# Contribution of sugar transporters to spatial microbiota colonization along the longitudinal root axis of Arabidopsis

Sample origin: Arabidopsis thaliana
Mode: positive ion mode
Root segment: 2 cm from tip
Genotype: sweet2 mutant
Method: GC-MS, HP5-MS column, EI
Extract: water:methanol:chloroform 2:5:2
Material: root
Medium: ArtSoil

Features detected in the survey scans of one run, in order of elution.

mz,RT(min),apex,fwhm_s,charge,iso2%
204.9,5.11,1.2e3,1,-,-
233.0,5.12,1.3e3,1,1,-
160.0,5.15,1.8e3,2,-,-
161.0,5.15,1.5e3,2,-,-
89.0,5.15,6.3e3,2,-,-
96.7,5.16,6.7e3,2,-,-
102.0,5.16,5.4e3,2,-,-
175.0,5.16,1.8e3,2,-,-
121.9,5.16,1.5e3,1,-,-
115.0,5.16,8.9e3,2,-,-
141.0,5.16,8.9e3,1,-,-
117.0,5.16,8.5e3,2,-,-
121.0,5.16,8.2e3,1,-,-
139.0,5.16,5.2e3,1,-,-
113.0,5.16,4.6e3,2,-,-
64.9,5.16,4.3e3,2,-,-
122.9,5.16,3.5e3,2,-,-
116.0,5.16,3.0e3,2,-,-
158.9,5.16,2.5e3,1,-,-
129.1,5.16,2.4e3,2,-,-
68.0,5.16,2.1e3,2,-,-
142.0,5.16,2.1e3,2,-,-
158.0,5.16,1.9e3,1,-,-
124.9,5.16,1.8e3,1,-,-
157.0,5.16,8.7e3,1,-,-
237.0,5.16,1.8e3,1,-,-
98.0,5.18,5.5e3,2,-,-
129.1,5.20,1.3e3,2,-,-
160.0,5.21,1.0e3,2,-,-
142.0,5.22,1.7e3,2,-,-
236.0,5.22,1.1e3,1,-,-
145.0,5.22,1.1e3,3,-,-
221.0,5.22,6.4e3,1,1,-
235.0,5.23,2.9e3,1,-,-
156.9,5.24,1.1e3,2,-,-
169.1,5.25,1.0e3,1,-,-
222.9,5.25,1.3e3,2,-,-
173.0,5.26,3.8e3,1,1,-
129.0,5.27,1.3e3,1,-,-
105.0,5.28,6.8e3,2,-,-
85.1,5.30,9.1e3,2,-,-
99.1,5.30,2.5e3,2,-,-
204.1,5.33,4.4e3,1,-,-
189.0,5.33,2.3e3,1,-,-
112.0,5.34,8.9e3,1,-,-
97.0,5.34,8.7e3,1,-,-
198.0,5.34,6.2e3,1,-,-
116.0,5.34,5.9e3,2,-,-
92.0,5.34,5.4e3,1,-,-
62.0,5.34,4.3e3,2,-,-
228.1,5.34,3.3e3,1,-,-
160.1,5.34,3.2e3,2,-,-
220.0,5.35,1.6e3,1,-,-
231.0,5.37,4.2e3,1,1,-
111.0,5.37,3.9e3,2,-,-
169.9,5.37,2.0e3,1,-,-
93.9,5.37,1.0e3,2,-,-
61.0,5.38,8.9e3,2,-,-
137.0,5.38,8.7e3,1,1,-
105.0,5.38,7.7e3,3,-,-
87.0,5.38,7.0e3,2,-,-
124.0,5.38,5.0e3,1,-,-
102.0,5.38,3.7e3,2,-,-
181.0,5.38,2.8e3,1,1,-
122.0,5.38,1.7e3,1,-,-
183.0,5.38,1.2e3,2,-,-
228.0,5.38,1.7e3,1,-,-
68.0,5.39,1.0e3,3,-,-
150.0,5.39,4.2e3,3,-,-
101.0,5.40,4.8e3,4,-,-
162.9,5.41,2.1e3,1,-,-
193.0,5.41,7.0e3,3,1,15
251.0,5.41,5.4e3,1,1,25
250.0,5.41,4.3e3,1,-,-
285.0,5.41,2.3e3,1,1,-
145.0,5.41,2.2e3,3,-,-
178.9,5.41,2.2e3,1,-,-
159.1,5.42,6.3e3,2,-,-
177.0,5.42,5.9e3,1,-,-
115.0,5.42,5.3e3,3,-,-
176.0,5.42,5.0e3,1,-,-
190.0,5.42,3.3e3,1,-,-
95.0,5.42,3.2e3,2,-,-
247.1,5.42,2.7e3,1,-,-
140.0,5.42,2.5e3,1,-,-
234.9,5.42,2.2e3,1,-,-
224.9,5.42,2.0e3,1,-,-
202.9,5.42,1.5e3,1,-,-
164.9,5.42,1.4e3,1,1,-
177.9,5.42,1.4e3,1,-,-
172.9,5.42,1.2e3,2,-,-
161.9,5.42,1.1e3,1,-,-
248.0,5.42,1.1e3,1,-,-
174.0,5.42,5.8e3,1,-,-
161.0,5.42,3.2e3,2,-,-
66.9,5.45,2.4e3,2,-,-
99.0,5.47,3.0e3,2,-,-
89.0,5.48,5.6e3,2,-,-
266.9,5.51,1.0e3,1,-,-
121.0,5.51,2.6e3,1,-,-
84.1,5.52,8.9e3,2,-,-
99.1,5.52,7.4e3,1,-,-
142.1,5.52,6.8e3,1,-,-
98.1,5.52,6.2e3,2,-,-
112.1,5.52,3.0e3,1,-,-
124.9,5.53,1.5e3,2,-,-
170.0,5.53,1.8e3,2,-,-
160.9,5.53,1.3e3,2,-,-
235.1,5.53,4.6e3,1,-,-
236.0,5.53,1.4e3,1,-,-
83.0,5.58,2.3e3,4,-,-
128.0,5.58,7.2e3,2,-,-
146.1,5.58,7.1e3,8,-,-
251.0,5.59,1.3e3,1,1,-
95.0,5.61,1.9e3,2,-,-
209.0,5.62,2.5e3,3,1,-
248.0,5.62,1.3e3,1,-,-
125.0,5.64,2.4e3,2,-,-
221.0,5.64,1.0e3,2,1,-
249.0,5.64,7.2e3,3,1,-
191.0,5.64,6.9e3,3,1,-
193.0,5.64,3.3e3,2,-,-
205.0,5.64,2.7e3,1,-,-
250.9,5.64,2.4e3,1,1,-
157.1,5.64,2.3e3,2,1,-
129.1,5.64,2.2e3,2,-,-
162.9,5.64,1.1e3,1,-,-
178.9,5.64,1.5e3,2,-,-
176.9,5.64,1.4e3,3,-,-
284.9,5.64,1.2e3,1,-,-
307.0,5.66,5.2e3,1,1,-
253.0,5.66,2.6e3,2,-,-
84.1,5.67,5.9e3,2,-,-
98.1,5.67,4.2e3,2,-,-
99.0,5.67,2.4e3,2,-,-
112.1,5.67,2.3e3,1,-,-
104.0,5.68,8.2e3,2,-,-
89.0,5.68,5.9e3,1,-,-
119.0,5.68,5.2e3,1,-,-
159.9,5.72,1.1e3,1,-,-
146.1,5.73,6.0e3,24,-,-
85.1,5.73,7.6e3,2,-,-
84.1,5.73,4.9e3,2,-,-
99.1,5.73,3.5e3,2,-,-
154.9,5.74,1.2e3,1,-,-
192.9,5.74,1.2e3,2,-,-
162.9,5.75,1.2e3,1,-,-
156.1,5.76,1.2e3,2,-,-
112.1,5.76,6.4e3,1,-,-
141.0,5.76,1.1e3,2,-,-
164.0,5.80,1.4e3,1,-,-
99.1,5.81,6.6e3,2,-,-
98.1,5.81,4.8e3,2,-,-
129.1,5.81,3.9e3,2,-,-
83.1,5.81,3.1e3,2,-,-
214.0,5.81,2.1e3,2,-,-
171.1,5.81,1.0e3,1,-,-
190.0,5.82,1.7e3,3,-,-
251.0,5.84,3.7e3,1,1,-
163.0,5.84,1.5e3,1,-,-
89.0,5.84,3.3e3,4,-,-
155.0,5.84,1.1e3,2,-,-
151.0,5.86,2.4e3,2,-,-
136.0,5.86,7.2e3,2,1,-
150.0,5.86,6.2e3,2,-,-
176.0,5.86,1.1e3,1,-,-
175.0,5.87,3.7e3,2,-,-
160.0,5.87,1.4e3,1,-,-
115.0,5.87,4.2e3,2,-,-
219.1,5.87,2.9e3,1,-,-
129.0,5.87,2.0e3,2,-,-
68.0,5.89,9.6e2,5,-,-
179.0,5.90,2.0e3,3,-,-
197.0,5.94,4.3e3,1,1,-
241.0,5.94,3.9e3,1,1,-
120.0,5.94,3.6e3,1,-,-
82.0,5.94,1.2e3,3,-,-
114.0,5.94,1.2e3,2,-,-
95.0,5.94,2.3e3,2,-,-
136.0,5.95,8.5e3,2,-,-
97.0,5.95,5.8e3,2,-,-
181.0,5.95,5.2e3,2,-,-
137.0,5.95,3.4e3,1,-,-
83.0,5.95,2.7e3,2,-,-
92.0,5.95,2.3e3,2,-,-
138.0,5.95,2.2e3,1,-,-
99.0,5.95,1.8e3,2,-,-
139.0,5.95,1.3e3,3,-,-
66.9,5.95,3.0e3,30,-,-
112.0,5.95,2.8e3,3,-,-
65.0,5.95,1.9e3,2,-,-
180.0,5.95,1.3e3,3,-,-
123.9,5.97,1.9e3,1,-,-
190.0,5.97,1.5e3,2,-,-
145.0,5.97,1.5e3,2,-,-
160.9,5.97,9.7e2,2,-,-
193.0,5.97,7.7e3,1,1,11
247.0,5.97,6.9e3,1,1,-
189.0,5.97,6.2e3,1,-,-
263.0,5.97,4.7e3,1,-,-
